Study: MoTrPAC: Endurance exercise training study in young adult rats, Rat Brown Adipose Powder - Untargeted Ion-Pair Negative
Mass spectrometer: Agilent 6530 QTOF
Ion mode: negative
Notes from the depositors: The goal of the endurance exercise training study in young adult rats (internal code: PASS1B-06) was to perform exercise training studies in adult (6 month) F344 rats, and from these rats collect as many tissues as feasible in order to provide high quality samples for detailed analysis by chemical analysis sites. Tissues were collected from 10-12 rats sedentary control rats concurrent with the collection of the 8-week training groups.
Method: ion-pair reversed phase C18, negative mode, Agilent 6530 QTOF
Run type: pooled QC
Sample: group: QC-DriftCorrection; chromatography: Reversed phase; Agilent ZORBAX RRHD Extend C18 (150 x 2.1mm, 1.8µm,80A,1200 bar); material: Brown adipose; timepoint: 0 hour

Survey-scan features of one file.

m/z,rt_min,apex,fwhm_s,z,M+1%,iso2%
647.065,7.90,2.6e5,5,1,21,6
408.006,7.90,4.9e4,7,1,12,4
971.100,7.90,3.5e4,5,1,37,14
345.011,7.90,2.7e4,7,1,14,-
1015.065,7.90,1.3e4,5,1,36,-
405.031,7.90,1.2e4,7,1,21,-
669.047,7.92,3.6e4,6,1,23,7
993.083,7.92,2.3e4,5,1,32,12
422.954,7.92,1.3e4,7,-,-,-
420.999,7.92,1.2e4,7,1,15,-
982.992,7.93,1.1e4,12,-,-,-
671.028,8.00,2.8e4,4,1,21,-
686.037,8.02,1.2e4,7,1,26,9
61.984,8.02,1.1e4,5,-,-,-
347.015,8.03,2.0e5,5,1,13,3
710.047,8.03,1.4e5,4,1,26,7
695.037,8.03,8.9e4,5,1,29,7
1058.069,8.03,3.3e4,4,1,38,15
1073.079,8.03,3.1e4,4,1,43,16
1080.049,8.03,1.8e4,5,1,40,15
431.986,8.03,1.5e4,5,1,15,-
446.996,8.03,1.3e4,5,-,-,-
717.018,8.03,1.2e4,5,1,22,-
1043.059,8.03,1.2e4,5,1,40,14
410.006,8.03,1.1e4,5,1,19,-
348.060,8.03,1.0e4,5,-,-,-
362.025,8.05,1.5e5,4,1,12,2
725.057,8.05,5.5e4,6,1,25,7
732.027,8.05,1.9e4,5,1,35,10
1095.059,8.05,1.6e4,4,1,47,16
747.037,8.05,1.2e4,4,-,-,-
1088.087,8.05,1.0e4,7,1,49,14
146.966,8.17,1.3e4,25,-,-,-
61.989,8.35,2.0e4,47,-,-,-
335.065,8.45,1.3e4,5,1,16,-
428.059,8.51,4.5e4,10,1,17,-
346.056,8.53,1.3e6,8,1,13,2
431.033,8.53,6.1e4,12,-,-,-
409.051,8.53,4.7e4,10,1,13,5
708.138,8.53,1.8e4,6,-,-,-
693.120,8.55,1.7e6,6,1,26,6
1040.183,8.55,6.6e5,6,1,38,12
565.166,8.55,1.1e5,5,1,24,4
1062.164,8.55,1.1e5,8,1,38,13
445.981,8.55,6.2e4,8,1,28,8
218.103,8.55,2.5e4,6,1,11,-
1084.146,8.55,2.3e4,9,1,40,14
587.149,8.55,1.2e4,6,1,30,-
444.029,8.55,1.1e4,9,-,-,-
1055.200,8.55,1.0e4,6,-,-,-
715.101,8.56,8.6e4,10,1,29,-
437.214,8.56,1.7e4,5,1,25,-
281.099,8.56,1.5e4,7,1,16,-
1078.133,8.56,1.3e4,9,-,-,-
318.028,8.56,1.2e4,6,1,25,-
800.078,8.58,1.3e4,12,-,-,-
432.036,8.60,1.0e4,11,-,-,-
309.112,8.65,4.0e4,6,1,13,6
146.966,8.90,1.1e4,25,-,-,-
633.127,9.05,1.1e5,10,1,26,14
655.109,9.05,1.5e4,10,-,-,-
958.207,9.05,1.3e4,10,-,-,-
611.146,9.06,2.1e6,8,1,26,13
661.127,9.11,1.4e4,6,1,28,22
649.095,9.11,1.1e4,10,-,-,-
554.124,9.13,6.8e4,6,1,25,14
822.181,9.16,3.7e4,3,1,32,19
632.100,9.23,5.1e5,7,1,17,5
843.136,9.23,4.1e5,7,1,22,6
421.064,9.23,3.7e5,7,1,11,2
1054.171,9.23,2.5e5,7,1,27,7
501.030,9.23,8.7e4,7,1,12,4
210.028,9.23,7.5e4,7,1,6,1
289.995,9.23,6.7e4,7,1,8,3
1159.689,9.23,5.1e4,6,2,71,-
948.654,9.23,4.7e4,6,1,24,4
1054.673,9.23,3.5e4,6,2,193,-
614.089,9.23,2.8e4,7,1,18,5
825.125,9.23,2.7e4,7,-,-,-
949.155,9.23,2.4e4,6,1,14,-
712.065,9.23,2.3e4,7,1,20,6
96.970,9.23,2.0e4,7,-,-,-
176.936,9.23,1.6e4,7,-,-,-
192.018,9.23,1.1e4,7,-,-,-
403.053,9.23,1.1e4,7,1,10,-
1036.161,9.23,1.0e4,7,1,37,15
78.959,9.25,4.9e4,7,-,-,-
982.992,9.26,6.2e5,3,1,20,4
980.017,9.26,4.3e5,4,1,21,4
1076.153,9.26,5.8e4,9,1,28,9
1065.163,9.26,1.8e4,7,1,25,-
1170.681,9.26,1.6e4,7,2,71,-
959.646,9.26,1.6e4,8,1,26,-
1065.664,9.26,1.0e4,7,1,20,-
865.117,9.28,5.4e4,10,1,24,8
654.082,9.28,3.5e4,10,1,16,5
443.046,9.30,1.7e4,11,1,12,-
1098.135,9.30,1.5e4,5,1,31,8
887.100,9.30,1.1e4,6,1,24,-
1035.211,9.31,1.1e4,5,-,-,-
613.140,9.33,1.7e5,6,1,23,6
824.177,9.33,1.1e4,5,-,-,-
604.070,9.35,6.2e4,6,1,23,-
815.105,9.35,1.1e4,4,1,20,-
798.065,9.36,1.3e4,5,1,30,9
565.048,9.38,3.1e5,7,1,17,4
587.030,9.38,2.1e4,7,1,20,6
1131.102,9.38,1.1e4,5,1,33,14
1194.110,9.40,1.9e4,6,1,45,16
839.092,9.40,1.8e4,9,1,25,9
606.075,9.41,1.3e6,7,1,21,5
1172.129,9.41,5.2e4,5,1,40,15
628.056,9.43,8.8e4,8,1,20,5
713.034,9.45,1.3e4,7,1,23,11
535.037,9.46,2.1e4,6,1,16,5
588.075,9.55,5.2e4,6,1,21,6
146.966,9.56,1.4e4,20,-,-,-
618.086,9.60,2.7e4,6,1,22,8
558.065,9.66,5.5e5,6,1,18,4
1117.136,9.66,4.7e4,5,1,41,15
643.042,9.66,4.0e4,7,1,23,7
1139.118,9.66,3.7e4,5,1,40,14
1161.100,9.66,1.5e4,5,1,40,14
665.023,9.66,1.5e4,7,1,18,-
580.046,9.68,3.0e4,7,1,19,4
665.065,9.68,1.8e4,6,1,21,10
1001.089,9.70,1.3e4,5,1,35,-
590.090,9.71,1.2e4,9,1,30,10
442.017,9.73,3.2e4,6,1,13,-
402.995,9.75,1.3e4,6,-,-,-
827.045,9.78,1.0e4,4,1,30,-
742.069,9.80,1.5e5,5,1,26,6
357.089,9.80,4.0e4,6,1,13,4
620.021,9.80,1.5e4,5,1,23,-
862.019,9.80,1.3e4,5,1,21,-
840.037,9.81,7.8e4,5,1,27,12
938.004,9.81,2.4e4,5,1,28,15
959.986,9.81,1.4e4,4,1,30,15
455.057,9.81,1.3e4,5,1,21,17
96.961,9.83,1.2e4,8,-,-,-
882.036,9.85,2.2e4,5,1,33,21
762.086,9.86,8.8e4,4,1,30,13
784.068,9.86,3.9e4,5,1,28,12
194.928,9.86,1.0e4,7,-,-,-
664.119,9.88,1.2e6,5,1,27,6
686.100,9.90,4.5e4,6,1,24,7
1004.113,9.90,1.2e4,4,1,40,11
1091.146,9.91,1.3e5,5,1,41,14
1113.127,9.91,3.4e4,5,1,35,12
523.989,9.91,1.6e4,5,1,18,-
338.989,9.91,1.3e4,7,1,11,-
572.080,9.93,1.2e5,6,1,21,5
766.018,9.93,3.0e4,6,1,19,10
542.069,9.93,2.1e4,6,1,23,5
426.023,9.94,6.2e5,6,1,13,3
853.052,9.94,2.6e5,6,1,26,7
875.033,9.94,5.8e4,7,1,28,9
448.004,9.94,2.8e4,7,1,11,4
999.109,9.94,2.4e4,6,1,29,8
511.000,9.96,3.9e4,8,1,14,4
897.016,9.96,1.6e4,6,1,26,8
191.020,10.03,1.1e4,6,1,9,-
662.158,10.08,1.6e5,6,1,27,15
684.139,10.08,2.4e4,7,1,27,18
942.248,10.19,1.2e4,6,1,38,22
521.983,10.39,1.0e4,38,-,-,-
303.083,10.43,2.6e4,5,1,12,4
285.073,10.43,1.1e4,6,1,14,-
146.966,10.54,1.5e4,33,-,-,-
408.130,10.56,1.9e5,6,1,23,-
691.276,10.56,8.7e4,4,1,45,12
345.134,10.56,7.3e4,6,1,24,4
61.989,10.56,3.4e4,7,-,-,-
445.060,10.56,3.3e4,6,1,32,-
430.112,10.56,2.2e4,5,1,23,5
713.258,10.56,1.2e4,4,1,37,11
427.138,10.56,1.0e4,6,1,27,-
612.948,10.59,1.1e4,10,-,-,-
601.009,10.64,5.9e4,6,1,17,5
622.991,10.64,2.0e4,5,1,16,6
685.987,10.64,1.3e4,5,1,23,8
707.968,10.64,1.2e4,6,1,19,10
579.028,10.66,3.6e5,6,1,18,6
1181.043,10.66,1.9e4,5,1,40,13
1108.004,10.66,1.2e4,6,1,32,14
1159.061,10.66,1.1e4,5,1,45,17
686.142,10.68,7.3e4,7,1,27,11
784.151,10.74,5.1e5,6,1,32,8
991.210,10.74,1.2e5,6,1,40,22
806.132,10.74,4.8e4,6,1,36,9
1013.191,10.74,2.4e4,8,1,49,23
869.128,10.74,1.8e4,8,1,36,13
891.110,10.74,1.4e4,9,1,35,9
482.962,10.78,1.0e4,27,-,-,-
744.084,10.89,3.4e4,5,1,27,7
728.152,10.89,1.1e4,5,1,29,12
606.930,10.94,1.1e4,9,1,16,-
1050.931,10.96,2.9e4,7,1,28,10
603.956,10.96,1.8e4,7,1,18,8
885.111,10.96,1.3e4,7,1,39,24
505.989,10.98,7.5e5,9,1,14,4
1012.984,10.98,2.1e5,8,1,27,9
1034.966,10.98,6.6e4,11,1,28,10
652.046,10.99,1.0e4,7,1,24,7
527.970,11.01,5.5e4,16,-,-,-
1065.895,11.01,2.9e4,9,1,33,13
558.899,11.03,1.1e4,10,1,22,9
1056.947,11.04,1.9e4,14,1,26,-
612.948,11.08,1.5e4,11,1,15,6
146.966,11.14,1.0e4,11,-,-,-
130.944,11.21,2.6e4,11,1,14,-
132.924,11.21,9.9e3,10,-,-,-
61.989,11.26,5.8e5,10,-,-,-
326.193,11.26,2.8e5,10,1,14,2
124.984,11.26,1.8e5,10,-,-,-
1124.086,11.28,2.0e4,10,1,48,23
1071.176,11.31,6.1e5,7,1,40,19
535.084,11.31,9.0e4,6,2,38,-
1071.678,11.31,2.4e4,6,1,35,-
1093.156,11.33,1.2e5,8,1,42,20
1115.138,11.33,3.1e4,9,1,44,24
1082.166,11.33,2.5e4,5,2,84,-
1137.120,11.33,1.2e4,9,1,44,22
766.105,11.38,8.9e5,6,1,27,11
788.086,11.39,1.4e5,6,1,26,10
810.068,11.39,1.9e4,7,1,26,13
873.062,11.41,2.4e4,7,1,28,17
895.044,11.41,1.8e4,7,1,29,15
808.117,11.51,1.1e5,6,1,30,12
830.099,11.51,3.0e4,6,1,29,12
372.213,11.54,1.1e4,7,1,23,5
1122.188,11.66,1.3e4,7,1,43,20
399.323,11.81,1.7e4,7,1,19,-
402.297,11.82,2.1e4,8,1,23,5
225.927,12.14,1.5e4,23,-,-,-
836.150,12.17,2.3e4,6,1,28,14
850.166,12.46,1.1e4,8,1,30,19
512.269,12.66,1.3e4,6,1,33,-
514.284,12.66,1.3e4,6,1,31,12
356.171,13.19,2.0e4,5,1,23,-
293.176,13.19,1.6e4,5,1,22,-
982.993,13.20,3.7e5,4,1,20,4
980.018,13.20,1.5e5,4,1,21,4
514.284,13.45,7.6e4,5,1,31,8
599.262,13.45,1.9e4,5,1,33,12
558.328,13.47,1.5e4,5,1,34,-
59.014,13.47,1.2e4,8,-,-,-
684.238,13.47,1.0e4,5,1,36,-
473.218,13.49,3.1e4,5,1,31,-
241.144,13.57,5.6e4,6,1,13,-
539.359,13.65,2.4e4,5,1,35,-
543.337,13.65,1.3e4,5,-,-,-
448.174,13.65,1.2e4,5,-,-,-
277.181,13.69,3.7e4,5,1,17,-
571.853,13.74,1.1e4,89,-,-,-
486.876,13.77,1.0e4,83,-,-,-
542.334,13.79,6.5e5,5,1,31,6
539.359,13.79,3.6e5,5,1,34,7
146.966,13.79,2.0e4,94,-,-,-
741.809,13.84,1.0e4,83,-,-,-
656.831,13.85,1.0e4,77,-,-,-
59.014,13.92,2.1e4,7,-,-,-
367.212,13.92,1.4e4,5,1,32,-
498.289,13.97,1.0e4,5,-,-,-
826.749,14.17,1.1e4,16,-,-,-
470.239,14.19,1.9e4,14,-,-,-
571.829,14.19,1.3e4,23,-,-,-
741.775,14.20,1.0e4,16,-,-,-
501.277,14.22,2.9e4,5,1,29,11
146.960,14.25,1.8e4,38,-,-,-
327.183,14.27,1.2e4,28,-,-,-
265.137,14.39,5.8e4,5,1,14,-
529.331,14.39,1.3e4,5,-,-,-
561.336,14.45,3.6e4,8,1,31,10
467.089,14.45,1.7e4,9,1,19,7
637.038,14.45,1.5e4,10,1,23,11
806.987,14.45,9.9e3,10,1,28,-
297.141,14.47,2.5e5,8,1,19,5
382.115,14.47,2.7e4,9,1,19,7
552.064,14.47,1.7e4,10,1,16,10
722.012,14.47,1.2e4,10,1,24,13
205.152,14.54,1.4e4,5,1,22,-
326.180,14.59,8.6e4,28,-,-,-
662.260,14.60,1.2e4,4,-,-,-
496.283,14.62,1.3e4,4,-,-,-
279.158,14.63,2.0e4,4,1,21,-
311.163,14.65,6.8e5,4,1,19,-
576.365,14.65,2.9e4,4,-,-,-
481.114,14.65,2.8e4,4,1,25,9
566.090,14.65,2.3e4,4,-,-,-
623.332,14.65,1.7e4,4,1,43,16
301.160,14.67,4.1e4,4,1,21,-
361.180,14.67,3.3e4,4,1,32,-
619.289,14.75,2.0e5,6,1,32,7
704.266,14.75,3.6e4,6,1,32,-
789.243,14.75,1.6e4,6,1,31,-
327.195,14.78,1.9e4,6,-,-,-
595.289,14.80,5.7e4,6,1,33,-
568.269,14.80,1.6e4,5,1,37,-
680.267,14.80,1.4e4,5,1,29,-
653.301,14.82,1.2e4,8,-,-,-
544.275,14.83,1.0e4,8,1,28,-
386.237,14.85,2.3e4,5,1,19,-
495.139,14.85,2.1e4,11,1,24,7
450.262,14.85,1.6e4,5,1,26,-
580.116,14.85,1.6e4,10,1,24,11
520.268,14.85,1.5e4,5,1,27,-
555.303,14.85,1.4e4,6,-,-,-
665.094,14.85,1.2e4,11,1,26,13
325.184,14.87,5.5e5,11,-,-,-
326.192,14.87,1.9e5,36,-,-,-
589.389,14.87,6.0e4,11,1,37,12
410.162,14.87,4.9e4,10,1,22,6
327.191,14.87,4.0e4,15,1,17,-
293.179,14.87,3.8e4,5,1,20,6
507.273,14.88,3.5e4,5,1,27,5
581.321,14.90,7.7e4,6,1,31,-
578.346,14.90,3.7e4,6,1,35,-
476.278,14.90,2.5e4,6,1,26,8
844.516,14.90,1.2e4,6,1,52,19
582.281,14.93,1.2e4,9,-,-,-
524.278,14.95,4.9e4,6,1,29,-
629.320,14.95,3.4e4,6,1,35,-
626.345,14.95,1.7e4,6,1,34,-
548.318,14.97,2.9e4,6,1,27,8
621.304,14.97,1.7e4,5,1,27,-
570.299,14.97,1.3e4,8,-,-,-
868.518,14.97,1.3e4,7,1,48,17
605.321,14.98,1.9e5,5,1,30,7
500.278,14.98,1.4e5,5,1,27,6
602.346,14.98,9.9e4,5,1,35,8
690.298,14.98,2.3e4,5,1,32,10
585.255,14.98,2.2e4,7,1,27,8
279.232,14.98,1.3e4,6,1,16,-
860.253,14.98,1.1e4,5,1,32,-
670.232,14.98,1.0e4,7,1,28,-
775.275,14.98,9.9e3,5,1,43,-
571.289,15.02,1.6e5,5,1,29,6
982.991,15.02,6.8e4,6,1,21,4
718.417,15.02,3.5e4,4,1,41,11
980.016,15.02,2.7e4,6,1,27,-
656.266,15.02,1.9e4,5,1,34,7
1052.336,15.02,1.2e4,8,1,44,21
1124.653,15.02,1.0e4,5,1,59,19
476.278,15.03,8.2e4,5,1,27,5
948.371,15.03,1.4e4,5,1,43,18
561.256,15.03,1.4e4,5,1,29,-
995.610,15.03,1.1e4,5,1,58,-
581.321,15.05,3.4e5,6,1,27,6
578.347,15.05,1.9e5,5,1,33,6
666.299,15.05,3.7e4,6,1,35,7
1100.653,15.05,2.3e4,4,1,67,22
836.253,15.05,1.9e4,7,1,31,10
751.276,15.05,1.8e4,6,1,32,9
921.231,15.05,1.1e4,7,1,32,10
1185.630,15.05,1.1e4,5,1,60,30
362.237,15.07,2.4e4,5,1,25,-
339.200,15.08,1.3e5,12,1,24,6
1028.338,15.08,3.2e4,8,1,52,18
603.404,15.08,1.2e4,12,1,40,-
424.178,15.08,1.1e4,12,1,27,-
698.287,15.10,1.5e5,5,1,36,9
695.312,15.10,1.1e5,5,1,36,10
597.305,15.10,9.6e4,5,1,27,8
483.273,15.10,1.9e4,5,1,28,-
682.283,15.10,1.7e4,5,1,27,-
337.205,15.10,1.2e4,5,1,21,-
526.294,15.12,1.4e4,6,1,34,-
452.278,15.13,1.0e4,6,1,29,-
557.321,15.15,1.2e5,6,1,30,7
554.347,15.15,5.7e4,6,1,30,-
642.299,15.15,2.2e4,5,1,27,8
595.385,15.15,1.9e4,6,1,39,-
727.275,15.15,1.4e4,6,1,31,9
812.253,15.15,1.2e4,6,1,36,-
522.284,15.17,1.6e4,4,1,34,-
388.253,15.18,2.8e4,5,1,20,6
509.289,15.20,3.1e4,5,1,28,-
524.319,15.23,5.2e4,5,1,26,-
301.217,15.23,2.3e4,5,1,22,-
546.301,15.23,2.2e4,5,1,28,-
607.336,15.23,1.6e4,5,1,35,8
527.337,15.23,1.3e4,5,1,24,-
716.256,15.23,1.1e4,5,1,31,-
583.336,15.25,4.5e4,5,1,31,9
478.294,15.25,3.5e4,5,1,26,-
255.233,15.25,2.1e4,6,1,19,-
544.328,15.27,2.2e4,6,1,42,-
580.362,15.27,2.1e4,5,1,39,-
452.278,15.30,1.2e5,6,1,24,5
277.217,15.30,6.4e4,5,1,21,3
146.966,15.30,4.9e4,36,-,-,-
947.611,15.30,3.0e4,5,1,53,15
537.256,15.30,1.5e4,6,1,27,-
557.322,15.32,7.0e5,7,1,30,6
554.347,15.32,6.1e5,5,1,30,6
1052.654,15.32,1.3e5,5,1,56,17
642.299,15.32,5.7e4,8,1,29,-
1137.631,15.32,3.5e4,7,1,56,20
1049.679,15.32,2.8e4,5,1,61,21
